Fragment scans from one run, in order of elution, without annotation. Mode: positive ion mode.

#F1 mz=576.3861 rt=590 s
#	M/Z	abundance %
1	158.967	11
2	183.074	9
3	226.957	8
4	232.135	11
5	264.124	7
6	288.846	7
7	306.902	10
8	323.111	8
9	408.121	11
10	413.340	9
11	442.868	11
12	486.693	10
13	510.206	8
14	535.480	10
15	573.403	11
16	573.906	15
17	574.400	16
18	576.380	100

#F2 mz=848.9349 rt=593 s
#	M/Z	abundance %
1	118.976	7
2	224.968	6
3	226.949	25
4	277.175	6
5	362.926	7
6	372.114	7
7	412.196	7
8	466.860	7
9	494.566	7
10	512.880	9
11	522.597	100
12	523.597	47
13	594.816	7
14	645.130	8
15	651.388	7
16	710.790	7
17	760.807	7
18	780.510	6

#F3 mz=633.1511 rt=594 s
#	M/Z	abundance %
1	158.963	16
2	179.113	10
3	226.953	34
4	267.991	8
5	273.180	9
6	302.220	10
7	362.926	23
8	373.224	8
9	375.210	8
10	430.914	32
11	498.903	11
12	504.481	10
13	562.389	8
14	565.338	8
15	566.875	8
16	596.326	8
17	631.438	17
18	633.148	100

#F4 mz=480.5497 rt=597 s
#	M/Z	abundance %
1	119.084	6
2	146.082	9
3	201.087	8
4	228.272	6
5	256.294	7
6	257.100	6
7	299.089	7
8	327.129	8
9	398.241	8
10	435.288	7
11	436.314	8
12	437.075	6
13	439.333	7
14	441.350	6
15	443.234	9
16	470.223	6
17	478.318	12
18	480.546	100

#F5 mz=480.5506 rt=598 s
#	M/Z	abundance %
1	201.057	5
2	242.287	5
3	255.270	6
4	311.933	6
5	325.789	5
6	349.781	5
7	354.783	7
8	383.306	5
9	400.195	6
10	437.285	3
11	437.480	5
12	441.352	6
13	442.310	5
14	447.061	5
15	447.360	5
16	463.435	7
17	480.550	100

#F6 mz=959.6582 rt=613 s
#	M/Z	abundance %
1	226.949	9
2	303.149	5
3	349.148	5
4	362.923	8
5	413.266	100
6	414.267	20
7	437.188	5
8	457.257	7
9	464.901	5
10	495.323	5
11	522.598	7
12	524.601	6
13	569.380	36
14	570.382	19
15	575.252	7
16	690.337	7
17	717.294	5
18	959.658	5

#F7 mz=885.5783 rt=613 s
#	M/Z	abundance %
1	113.057	3
2	158.960	4
3	226.953	5
4	362.922	3
5	410.468	7
6	413.267	36
7	414.270	6
8	415.271	4
9	494.566	24
10	495.299	100
11	495.569	14
12	496.302	40
13	496.381	3
14	496.576	3
15	496.928	3
16	497.305	7
17	536.320	4
18	885.589	7

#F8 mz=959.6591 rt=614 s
#	M/Z	abundance %
1	109.102	7
2	177.066	8
3	226.949	8
4	301.137	11
5	388.850	8
6	413.265	100
7	414.266	25
8	415.270	8
9	416.869	7
10	425.898	7
11	457.252	9
12	503.160	7
13	569.378	55
14	570.395	19
15	571.341	8
16	610.412	7
17	686.754	7
18	814.338	7

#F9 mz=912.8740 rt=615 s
#	M/Z	abundance %
1	158.967	8
2	226.948	10
3	242.926	6
4	362.927	8
5	430.907	10
6	451.368	7
7	495.314	11
8	498.902	6
9	510.823	6
10	522.597	100
11	523.289	10
12	523.604	53
13	524.603	11
14	687.401	7
15	690.875	7
16	909.629	7
17	909.644	7
18	910.648	6

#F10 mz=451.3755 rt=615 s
#	M/Z	abundance %
1	122.065	5
2	187.038	6
3	189.074	5
4	199.024	4
5	228.232	5
6	285.810	4
7	298.302	4
8	320.861	5
9	360.134	4
10	381.297	4
11	413.262	19
12	413.337	13
13	414.272	5
14	448.269	5
15	449.350	7
16	451.378	100

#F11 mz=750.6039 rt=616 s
#	M/Z	abundance %
1	226.953	16
2	227.951	9
3	301.138	16
4	310.862	10
5	382.319	10
6	388.282	17
7	410.231	10
8	413.265	100
9	414.265	35
10	496.835	10
11	506.166	10
12	528.828	10
13	709.378	22
14	710.399	19
15	712.384	10
16	746.879	13
17	747.833	15
18	748.845	14

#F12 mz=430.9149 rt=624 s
#	M/Z	abundance %
1	109.100	5
2	133.086	5
3	140.082	5
4	158.963	11
5	206.098	5
6	226.952	100
7	227.956	10
8	250.889	4
9	251.195	5
10	294.934	4
11	320.871	7
12	331.173	5
13	362.925	5
14	398.709	5
15	416.367	5
16	428.368	6
17	429.266	8
18	429.311	8

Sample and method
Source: Cyanobacteria
MS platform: maXis
Preparation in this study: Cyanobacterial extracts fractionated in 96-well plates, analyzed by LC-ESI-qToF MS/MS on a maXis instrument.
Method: LC-ESI-qToF MS/MS, maXis
Dataset: Cyanobacteria
Repository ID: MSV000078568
